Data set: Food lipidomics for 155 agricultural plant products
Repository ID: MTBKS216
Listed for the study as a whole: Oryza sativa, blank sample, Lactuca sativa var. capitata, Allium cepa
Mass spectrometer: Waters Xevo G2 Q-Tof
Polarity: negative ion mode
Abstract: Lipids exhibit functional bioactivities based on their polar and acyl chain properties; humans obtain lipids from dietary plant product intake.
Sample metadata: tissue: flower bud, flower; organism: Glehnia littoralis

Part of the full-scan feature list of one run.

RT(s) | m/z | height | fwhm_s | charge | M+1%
456 | 1447.9556 | 6.5e2 | 1 | 1 | 60
456 | 148.0499 | 4.2e2 | 1 | - | -
457 | 195.8130 | 7.8e2 | 1 | - | -
457 | 138.0230 | 2.0e2 | 2 | - | -
457 | 674.4852 | 4.1e2 | 2 | - | -
457 | 1282.9595 | 2.4e2 | 3 | - | -
457 | 116.9258 | 2.4e2 | 2 | - | -
458 | 197.8053 | 7.0e2 | 1 | - | -
458 | 123.0561 | 3.0e2 | 3 | - | -
458 | 182.8384 | 2.3e2 | 2 | - | -
458 | 134.0345 | 2.1e2 | 4 | - | -
458 | 734.4652 | 7.7e2 | 2 | - | -
458 | 760.4830 | 3.7e2 | 2 | - | -
458 | 199.8019 | 3.8e2 | 5 | - | -
458 | 180.8423 | 7.5e2 | 2 | - | -
458 | 106.0393 | 3.4e2 | 2 | - | -
458 | 136.0532 | 2.1e2 | 4 | - | -
459 | 138.0199 | 2.3e2 | 2 | - | -
459 | 118.9931 | 2.3e2 | 3 | - | -
459 | 780.4493 | 3.0e2 | 2 | - | -
459 | 935.7257 | 2.6e2 | 2 | - | -
460 | 324.7117 | 4.3e2 | 2 | - | -
460 | 784.4633 | 3.1e2 | 2 | - | -
460 | 758.4555 | 4.1e2 | 6 | - | -
460 | 130.0405 | 2.4e2 | 4 | - | -
460 | 115.9240 | 2.3e2 | 2 | - | -
460 | 842.5738 | 2.3e2 | 3 | - | -
460 | 700.5021 | 5.4e2 | 3 | 1 | 62
460 | 142.8827 | 5.2e2 | 2 | - | -
460 | 674.4802 | 3.6e2 | 1 | - | -
460 | 955.7436 | 3.8e2 | 3 | 1 | 80
460 | 685.4955 | 2.8e2 | 2 | - | -
460 | 759.4414 | 2.6e2 | 2 | - | -
460 | 762.4889 | 2.1e2 | 3 | - | -
460 | 187.9437 | 2.1e2 | 3 | - | -
461 | 197.8112 | 5.8e2 | 3 | - | -
461 | 729.4325 | 2.4e2 | 2 | - | -
461 | 133.0120 | 2.3e2 | 2 | - | -
461 | 757.4515 | 2.0e2 | 1 | - | -
461 | 320.7136 | 4.0e2 | 2 | - | -
